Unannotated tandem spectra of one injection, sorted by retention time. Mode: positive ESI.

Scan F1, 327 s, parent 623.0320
623.0313	999
558.0140	252
541.0026	75
540.0029	923
477.9834	385
475.9910	135
455.9824	145
415.9664	117
413.9737	108
393.9632	202
351.9510	65
331.9423	115
289.9297	60
253.1797	71

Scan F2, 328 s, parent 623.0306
623.0319	999
558.0137	293
541.0035	109
540.0037	990
477.9855	358
475.9877	167
457.9807	66
455.9799	166
415.9654	121
413.9720	135
393.9641	159
351.9503	92
331.9444	92
289.9308	63

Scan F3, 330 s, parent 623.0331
623.0316	999
558.0142	299
541.0059	115
540.0052	885
477.9853	318
475.9864	191
457.9800	52
455.9813	144
415.9667	109
413.9693	135
393.9634	196
351.9506	80
331.9440	84
289.9300	54

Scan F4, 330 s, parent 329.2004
271.1919	65
269.1760	63
227.1254	100
214.1129	55
213.1094	214
209.1122	38
201.1112	33
199.0935	103
188.0976	103
187.0919	999
172.0611	37
171.0593	181
157.0396	39
147.0549	40

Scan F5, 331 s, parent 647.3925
331.1801	95
317.1987	374
316.1880	197
315.1840	999
313.1708	143
299.1879	242
287.1861	79
271.1924	120
269.1754	304
267.1599	81
253.1794	302
251.1649	102
211.1297	80
187.0925	189

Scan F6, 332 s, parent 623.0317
623.0325	999
558.0135	360
541.0054	107
540.0038	919
477.9860	318
475.9896	234
457.9745	52
455.9827	152
415.9657	119
413.9717	157
395.9595	52
393.9624	233
351.9528	61
331.9440	97

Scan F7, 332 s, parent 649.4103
647.4094	106
333.1956	260
331.1804	165
318.2020	117
317.1983	592
316.1873	230
315.1831	999
299.1868	262
287.1894	145
285.1707	128
271.1902	145
269.1754	380
253.1809	199
187.0923	172

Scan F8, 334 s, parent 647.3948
645.3765	159
333.1967	152
331.1786	167
317.2000	999
316.1875	235
315.1838	898
299.1894	247
297.1749	191
277.1642	145
271.1930	263
269.1760	270
253.1796	326
187.0917	252
173.1116	158

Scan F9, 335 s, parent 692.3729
692.3734	388
690.4073	363
689.4007	603
375.2064	232
373.1899	347
371.1740	145
357.1949	348
357.0977	295
356.0959	999
301.2018	124
277.1277	161
276.1243	752
258.1129	274
123.0908	113

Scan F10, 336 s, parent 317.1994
317.1989	212
315.1836	194
271.1928	162
253.1811	128
213.1122	211
211.1304	115
199.0925	208
188.0956	139
187.0924	999
161.1105	111
159.0935	131
157.0428	110
147.0582	124
145.0412	154

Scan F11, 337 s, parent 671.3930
671.3931	999
669.3743	577
668.3661	151
624.3853	167
357.1931	512
355.1787	471
339.1816	490
338.1713	324
337.1663	938
321.1731	275
317.1976	209
301.2064	176
299.1899	160
271.1920	148

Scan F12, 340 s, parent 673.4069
673.4085	999
671.3909	367
670.3800	179
357.1935	341
355.1783	170
354.1674	170
353.1624	693
341.1976	163
340.1875	79
339.1837	362
337.1658	183
322.1741	82
321.1714	352
317.1971	94

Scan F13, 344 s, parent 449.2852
299.1892	79
253.1805	179
251.1620	45
211.1303	132
178.0374	146
177.0338	999
155.0628	51
149.0361	50
145.0049	520
135.0922	89
133.0758	97
117.0070	88
95.0584	84
86.0657	96

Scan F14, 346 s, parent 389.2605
259.2284	584
177.1422	682
163.1264	511
149.1096	999
147.0941	389
135.0925	760
123.0900	338
121.0741	605
119.0587	340
109.0741	789
107.0583	960
105.0431	362
95.0570	821
81.0395	356

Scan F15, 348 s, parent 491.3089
491.3080	497
489.3886	66
489.3512	66
489.2930	847
363.1654	123
357.1924	93
340.1846	222
339.1816	999
337.1660	293
321.1719	311
307.0970	122
135.0927	69
123.0909	70
109.0735	62

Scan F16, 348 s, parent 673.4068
673.4075	999
671.3939	883
670.3757	173
375.2052	259
373.1902	174
357.1941	591
355.1775	228
353.1650	116
341.2014	99
340.1888	169
339.1824	481
337.1660	286
321.1674	108
301.2033	200

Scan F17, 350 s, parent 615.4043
317.1981	257
315.1864	145
301.2039	259
299.1889	647
271.1931	312
255.1966	264
254.1819	218
253.1803	954
212.1351	185
211.1299	999
201.1441	324
197.1140	296
173.1122	234
155.0643	344

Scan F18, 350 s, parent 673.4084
673.4079	999
671.3924	665
670.3842	199
373.1862	155
358.1949	216
357.1945	976
355.1792	270
341.1968	216
340.1887	161
339.1815	609
337.1666	132
321.1724	216
317.1975	146
301.2021	160

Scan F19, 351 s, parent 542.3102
283.0524	160
282.0469	999
265.0373	53
264.0362	298
236.0389	101
220.0429	309
218.0263	240
190.0302	43
174.0354	82
149.0507	45
121.0751	44
105.0416	52
95.0568	57
86.0665	127

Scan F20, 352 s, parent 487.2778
487.2772	999
485.3336	43
485.2682	38
353.1645	51
339.1835	58
338.1688	65
337.1668	281
321.1704	50
317.1980	45
315.1824	33
193.1016	212
189.1113	31
149.0753	39
93.0411	41

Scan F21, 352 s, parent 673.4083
673.4070	999
671.3909	950
670.3781	109
375.2052	153
373.1901	237
357.1944	537
355.1798	381
341.1949	136
339.1821	261
337.1673	399
323.1846	119
321.1730	107
315.1836	111
301.2058	122

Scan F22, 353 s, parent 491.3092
491.3087	999
489.3855	22
489.2886	186
488.2825	128
354.1620	32
340.1871	55
339.1816	200
338.1701	55
337.1676	107
322.1752	41
321.1685	138
194.1052	45
193.1006	518
170.0241	24

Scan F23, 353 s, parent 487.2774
487.2783	701
354.1658	115
353.1628	415
339.1811	303
338.1675	249
337.1672	999
321.1734	106
317.1985	295
299.1861	148
271.1898	91
253.1810	138
211.1294	107
193.1007	470
107.0575	110

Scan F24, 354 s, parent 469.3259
318.2039	246
317.1989	999
315.1859	89
271.1913	162
253.1773	83
243.1965	113
189.1083	343
187.0911	146
173.1106	71
161.1101	177
153.1055	87
135.0928	135
109.0738	179
107.0576	117

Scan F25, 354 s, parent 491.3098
491.3087	999
489.2928	83
340.1874	112
339.1825	637
338.1700	19
337.1669	50
322.1750	46
321.1712	197
194.1043	55
193.1009	231
192.0098	38
170.0231	18
121.0750	16
81.0389	15

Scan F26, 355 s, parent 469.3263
318.2044	270
317.2000	999
271.1917	190
253.1781	91
215.1266	41
190.1105	74
189.1079	341
187.0920	75
161.1102	224
153.1057	65
135.0923	60
133.0767	46
119.0595	41
109.0740	94

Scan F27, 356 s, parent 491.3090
491.3092	999
489.2923	169
355.1810	19
340.1859	70
339.1825	361
338.1722	19
337.1668	62
323.1769	25
322.1771	146
321.1711	657
253.1763	18
211.1283	26
193.0992	18
174.9759	59

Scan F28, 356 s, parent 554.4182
552.3833	27
551.3228	30
493.3201	31
491.3089	41
299.1878	165
267.1573	36
254.1832	45
253.1791	201
211.1304	54
149.1103	26
135.0935	34
88.0838	72
87.0707	66
86.0666	999

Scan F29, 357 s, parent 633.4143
633.4131	281
631.3977	236
333.1950	486
317.1954	454
316.1878	309
315.1836	999
299.1891	618
271.1911	784
269.1749	314
255.1953	234
253.1799	751
211.1299	841
197.1145	273
173.1131	431

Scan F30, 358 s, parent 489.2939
489.2935	999
487.3670	18
487.3347	17
487.2831	16
339.1812	95
338.1708	164
337.1669	777
321.1729	40
271.1881	20
211.1308	17
155.0620	20
86.0664	18

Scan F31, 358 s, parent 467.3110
368.3462	21
317.1971	27
316.1864	154
315.1841	752
270.1794	26
269.1773	99
227.1269	45
199.0950	51
188.0950	143
187.0920	999
173.0743	21
135.0935	23
109.0739	38

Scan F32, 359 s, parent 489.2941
489.2932	999
487.2774	115
355.1775	45
340.1796	55
339.1819	231
338.1710	159
337.1659	766
321.1755	87
271.1935	34
253.1790	48
211.1319	65
155.0620	53
135.0938	62
133.0766	32

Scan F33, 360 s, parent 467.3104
467.3105	121
465.3326	128
368.3422	435
317.1977	266
316.1860	169
315.1857	817
311.2831	219
271.1904	120
269.1761	199
253.1833	112
190.0657	134
188.0973	195
187.0916	999
173.1107	116

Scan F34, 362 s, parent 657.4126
657.4092	370
655.3949	999
654.3903	113
359.2044	130
358.1986	130
357.1940	582
355.1779	127
353.1584	88
341.1981	407
340.1845	211
339.1833	803
338.1694	146
337.1668	501
301.2045	89

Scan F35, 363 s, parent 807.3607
807.3604	590
696.3079	70
695.3051	142
584.2523	91
583.2502	253
473.1997	28
472.1971	152
471.1938	528
360.1404	202
359.1371	999
248.0820	137
247.0787	928
135.0171	288
113.0329	34

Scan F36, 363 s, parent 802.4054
695.3052	151
584.2521	37
583.2490	253
472.1971	63
471.1938	547
360.1412	91
359.1371	999
248.0816	53
247.0784	958
225.0963	31
207.0814	28
135.0172	310
113.0329	374
95.0202	69

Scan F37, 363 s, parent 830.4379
830.4379	187
828.5154	159
827.5464	101
827.4840	93
444.2395	67
443.2274	127
425.2235	98
315.1832	82
299.1884	63
271.1924	73
225.0964	151
184.0526	79
113.0328	999
95.0198	258

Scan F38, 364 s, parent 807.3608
807.3603	659
805.4855	59
696.3082	69
695.3079	131
584.2549	117
583.2513	221
472.1951	155
471.1938	468
360.1396	201
359.1369	905
269.2157	53
248.0801	99
247.0785	999
135.0171	344

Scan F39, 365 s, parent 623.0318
623.0312	999
558.0134	225
541.0070	115
540.0045	843
478.9791	43
477.9828	313
475.9886	174
455.9817	168
415.9669	105
413.9712	154
393.9622	176
351.9536	53
331.9438	118
289.9312	65

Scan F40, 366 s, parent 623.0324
623.0320	999
558.0141	263
541.0036	120
540.0034	846
477.9848	307
475.9889	202
457.9799	60
455.9812	217
415.9662	114
413.9693	119
393.9627	185
351.9496	70
331.9420	105
289.9277	49

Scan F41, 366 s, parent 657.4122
657.4097	237
655.3933	170
527.3256	112
357.1931	95
355.1765	68
341.1981	241
340.1874	291
339.1832	999
338.1703	65
337.1660	201
323.1863	61
322.1768	69
321.1732	178
179.0114	70

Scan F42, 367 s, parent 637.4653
637.4639	728
635.4089	273
318.2031	279
317.1987	999
315.1805	175
301.2046	279
299.1859	123
275.1496	165
271.1915	186
255.1972	312
253.1801	189
191.1597	121
173.1105	310
133.0777	176

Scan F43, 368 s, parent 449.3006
337.2607	129
227.1605	58
199.0935	63
188.0950	150
187.0915	999
173.1110	102
172.9991	70
159.0945	80
154.9861	97
135.0910	80
133.0772	58
105.0424	95
98.9564	106
95.0572	66

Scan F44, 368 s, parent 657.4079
657.4139	541
655.4008	360
357.1939	157
356.1814	79
355.1789	292
343.2127	51
341.1954	125
340.1878	246
339.1819	999
338.1718	53
337.1670	309
322.1728	105
321.1713	408
189.1097	62

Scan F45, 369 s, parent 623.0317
623.0313	999
558.0146	236
541.0066	94
540.0037	788
477.9840	254
475.9901	185
455.9820	136
415.9680	103
413.9677	82
393.9629	182
351.9506	78
332.0655	151
331.9424	89
289.9289	65

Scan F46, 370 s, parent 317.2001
317.1989	130
315.1841	104
271.1917	140
213.1093	151
209.1135	102
199.0914	198
188.0966	113
187.0923	999
171.0585	189
149.0739	91
147.0579	114
145.0415	178
143.0611	90
117.0438	115

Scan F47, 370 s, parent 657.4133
657.4121	115
655.3944	203
654.3869	42
357.1886	41
355.1778	75
341.2005	45
340.1880	63
339.1826	369
338.1701	171
337.1678	999
321.1692	40
317.1995	34
271.1923	42
173.1099	38

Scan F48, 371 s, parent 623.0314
623.0320	999
558.0170	335
541.0065	68
540.0035	857
477.9847	312
475.9887	121
455.9808	145
415.9637	107
413.9678	111
393.9619	160
353.9452	45
351.9506	62
331.9431	79
289.9314	48

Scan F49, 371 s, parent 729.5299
729.5302	999
727.4537	125
726.4516	26
617.4398	30
585.4145	107
425.2214	44
378.2616	52
377.2571	220
376.2429	81
375.2433	224
249.1320	65
184.0520	31
140.9928	26
86.0664	35

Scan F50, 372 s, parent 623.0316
623.0308	999
558.0140	318
541.0075	80
540.0037	877
477.9842	280
475.9875	140
457.9788	62
455.9813	166
415.9664	111
413.9711	110
393.9642	187
351.9523	74
331.9424	96
289.9284	57

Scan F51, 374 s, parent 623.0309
623.0316	999
558.0123	233
541.0056	79
540.0042	707
477.9839	267
475.9897	149
455.9808	163
415.9645	92
413.9693	108
395.9581	41
393.9618	133
353.9460	37
351.9522	46
331.9438	77

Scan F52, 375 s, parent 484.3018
481.3188	57
355.1772	32
315.2200	120
237.0330	40
225.0420	110
224.0378	999
180.0445	78
178.0292	391
149.1104	59
139.0147	48
121.0762	37
109.0748	53
95.0570	65
81.0387	60

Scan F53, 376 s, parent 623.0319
623.0316	999
558.0148	268
541.0089	84
540.0024	788
478.9775	37
477.9848	281
475.9905	154
457.9759	39
455.9841	166
415.9647	125
413.9674	87
393.9599	159
351.9510	68
331.9461	60

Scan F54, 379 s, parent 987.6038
985.6321	49
507.2898	107
506.2940	231
506.2358	27
505.2889	999
501.1956	38
364.1905	25
357.2041	32
342.1064	26
317.2007	27
313.1690	37
299.1817	25
249.1694	25
191.1609	25

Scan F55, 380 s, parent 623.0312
623.0321	999
558.0135	306
541.0073	83
540.0035	912
477.9855	347
475.9887	223
457.9788	58
455.9843	163
415.9670	135
413.9696	113
393.9635	203
351.9489	64
331.9440	122
289.9313	55

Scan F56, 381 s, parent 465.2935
465.2933	999
463.2988	80
405.2176	33
358.2260	32
357.2299	257
245.2153	32
209.0632	65
191.0498	101
176.0433	33
175.1250	34
159.9865	41
158.9837	65
123.0899	32
86.0680	28

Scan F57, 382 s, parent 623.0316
623.0308	999
558.0135	331
541.0071	98
540.0034	875
477.9860	350
475.9870	161
457.9785	56
455.9846	183
415.9679	110
413.9683	123
393.9632	157
351.9481	97
331.9437	117
289.9312	67

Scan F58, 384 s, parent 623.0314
623.0314	995
558.0144	317
541.0065	78
540.0036	999
477.9854	370
475.9900	193
457.9799	68
455.9833	205
415.9696	113
413.9706	145
393.9625	199
351.9504	84
331.9420	134
289.9298	81

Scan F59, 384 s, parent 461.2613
461.2616	47
459.3152	45
459.2371	78
420.2547	64
419.2494	391
339.2834	76
338.2626	55
283.2213	62
159.9864	108
158.9829	999
149.1052	51
131.0595	55
107.0584	49
105.0420	64

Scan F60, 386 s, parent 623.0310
623.0320	999
558.0129	220
541.0062	84
540.0031	859
477.9839	278
475.9874	134
455.9821	122
415.9652	99
413.9689	98
393.9640	160
353.9473	50
351.9537	51
331.9433	85
289.9270	48

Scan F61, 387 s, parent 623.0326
623.0319	999
558.0151	297
541.0073	83
540.0032	864
477.9856	334
475.9876	193
457.9803	69
455.9824	151
415.9666	104
413.9688	101
395.9575	55
393.9630	173
351.9504	84
331.9442	105

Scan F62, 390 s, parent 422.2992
365.0984	76
286.1662	66
218.1006	175
217.0899	68
216.0842	62
188.0498	94
174.0714	70
174.0357	60
163.0384	67
162.0324	999
147.0202	118
137.1075	65
107.0587	92
95.0589	65

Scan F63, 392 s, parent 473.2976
471.3320	58
471.0989	40
341.1919	38
340.1882	123
339.1822	327
322.1739	219
321.1720	999
255.1052	49
251.0311	66
175.0378	38
172.0948	169
121.0754	34
116.0263	181
86.0656	48

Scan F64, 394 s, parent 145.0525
145.0526	334
130.0157	81
129.0208	175
128.0243	999
102.0130	54
98.0666	52

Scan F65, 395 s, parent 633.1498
633.1494	999
631.4301	54
357.0577	96
356.0656	33
355.0638	48
317.1998	34
315.1844	41
301.1990	37
271.1896	32
266.9860	37
253.1799	37
245.1401	28
223.0489	39
187.0938	28

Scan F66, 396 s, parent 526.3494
524.3184	30
523.3600	27
523.3036	32
337.2629	27
267.0919	119
266.0876	999
238.0923	31
220.0786	263
205.0477	28
179.0480	28
153.0198	31
152.0090	55
86.0664	44
84.0485	30

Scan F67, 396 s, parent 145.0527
145.0526	211
129.0231	193
128.0245	999
101.0135	54
91.0236	100

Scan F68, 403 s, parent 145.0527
145.0529	252
129.0224	200
128.0243	999
117.0315	38
101.0128	70
62.8975	50

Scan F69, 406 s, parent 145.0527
145.0510	198
129.0196	121
128.0241	999
105.0167	36
101.0099	40

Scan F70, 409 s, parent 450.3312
450.3294	113
382.2645	54
314.1985	89
246.1327	78
245.1252	84
244.1171	130
230.1012	61
228.1218	46
216.0841	59
202.0674	95
191.0709	174
190.0668	999
175.0528	59
123.0917	42

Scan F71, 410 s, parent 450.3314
450.3296	84
314.2007	72
246.1326	80
245.1248	106
244.1180	152
230.1020	77
228.1212	65
216.0838	111
202.0673	122
191.0720	149
190.0665	999
175.0777	37
175.0560	69
81.0399	41

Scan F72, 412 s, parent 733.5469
733.5474	999
731.4734	73
695.4590	128
637.4901	72
597.4832	203
589.4819	112
575.5040	312
500.3946	81
474.3778	343
184.0564	70
163.9874	186
123.0899	66
120.9384	71
86.0667	62

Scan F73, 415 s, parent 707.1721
707.1724	999
705.5006	48
705.4146	15
622.0204	15
609.4775	16
551.3174	13
547.4683	14
359.0180	17
358.0635	14
357.0606	18
355.0514	24
301.0498	18
133.0757	19
86.0661	49

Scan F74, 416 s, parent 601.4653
601.4649	999
599.5056	118
335.1979	59
301.1992	97
285.2070	68
280.0760	62
176.0449	64
147.0943	59
124.0117	64
86.0653	68

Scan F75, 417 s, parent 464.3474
464.3466	163
396.2820	79
328.2160	112
260.1498	87
259.1394	61
258.1337	116
244.1167	44
230.1012	89
216.0840	82
205.0876	152
204.0835	999
175.0537	62
162.0317	49
81.0396	38

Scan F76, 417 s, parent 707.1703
707.1681	999
705.5712	61
705.5023	182
705.3572	60
663.4422	60
591.4438	59
479.2266	55
325.2083	51
277.2029	82
205.0493	58
204.0412	57
184.8648	64
123.0911	54
86.0663	233

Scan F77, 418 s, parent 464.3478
464.3459	171
396.2813	56
328.2175	109
260.1510	68
259.1404	63
258.1339	124
244.1169	45
242.1387	66
230.1008	78
216.0832	90
205.0878	169
204.0836	999
175.0773	48
175.0544	71

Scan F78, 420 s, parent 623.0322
623.0317	999
558.0103	235
541.0004	89
540.0037	877
477.9870	257
475.9912	164
457.9816	59
455.9799	170
415.9671	117
413.9686	103
393.9631	136
351.9482	56
331.9431	71
269.9225	60

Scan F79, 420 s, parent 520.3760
520.3749	513
452.3097	73
384.2437	79
316.1790	99
315.1708	52
314.1642	64
261.1182	171
260.1137	999
244.1178	86
243.1071	115
242.1018	566
214.1043	147
184.0537	73
149.1107	47

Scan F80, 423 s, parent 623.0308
623.0317	999
559.0186	55
558.0152	266
541.0078	103
540.0038	890
477.9857	295
475.9887	209
457.9760	75
455.9830	171
415.9668	110
413.9685	123
393.9608	193
351.9474	89
331.9431	109

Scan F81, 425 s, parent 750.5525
750.5524	999
496.3207	5

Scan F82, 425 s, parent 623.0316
623.0318	999
558.0142	325
541.0042	99
540.0032	935
478.9836	60
477.9856	276
475.9875	174
457.9756	46
455.9818	109
415.9658	155
413.9721	103
393.9613	153
351.9500	95
331.9420	108

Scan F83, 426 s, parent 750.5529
750.5524	999
496.3189	7

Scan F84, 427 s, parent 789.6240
711.5576	178
710.5591	299
549.5095	133
548.5007	410
532.5025	123
531.4930	199
530.4902	538
369.3120	89
368.3055	303
294.2649	123
277.2566	182
276.2561	999
272.2453	294
259.2253	147

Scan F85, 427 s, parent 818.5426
772.5349	33
752.5621	100
751.5563	518
750.5534	999
711.5577	41
710.5591	74
549.5032	48
548.5016	72
531.4982	49
530.4915	90
368.3065	52
277.2556	36
276.2550	247
259.2271	48

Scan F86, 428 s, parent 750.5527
750.5521	999
496.3216	8

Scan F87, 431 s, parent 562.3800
560.5167	425
560.4307	83
559.5157	799
559.3848	100
327.3221	86
311.3010	143
310.3006	360
309.3147	145
283.2646	95
282.2664	475
184.9596	95
145.0531	68
105.0398	84
86.0665	999

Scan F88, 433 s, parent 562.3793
560.5173	276
560.3760	97
559.5186	788
559.4033	103
327.3261	252
311.2995	132
310.2979	763
309.3099	117
299.2935	251
283.2677	108
282.2663	999
281.2813	88
86.0666	709
80.9186	144

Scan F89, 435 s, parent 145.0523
145.0522	149
143.0488	30
131.9376	31
129.0224	107
128.0239	999
121.9417	67
95.0207	31
70.0330	30
62.8986	82

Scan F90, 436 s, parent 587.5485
587.5484	999
585.4822	11
459.3176	10
438.1790	11
395.1708	11
365.0923	12
164.8990	13
162.0296	12

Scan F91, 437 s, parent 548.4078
548.4064	866
530.3934	95
480.3485	82
412.2754	91
344.2104	77
343.2042	81
342.1943	150
289.1490	329
288.1457	999
271.1414	128
270.1352	875
258.1368	76
242.1382	95
81.0385	104

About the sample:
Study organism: Several mushrooms species
Acquired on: impact HD
Sample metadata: material: mushroom fruiting body tissue; extract: methanol; setting: wild collected, mushroom festival, rural
Data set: Mount Pisgah Mushrooms 2019 Samples
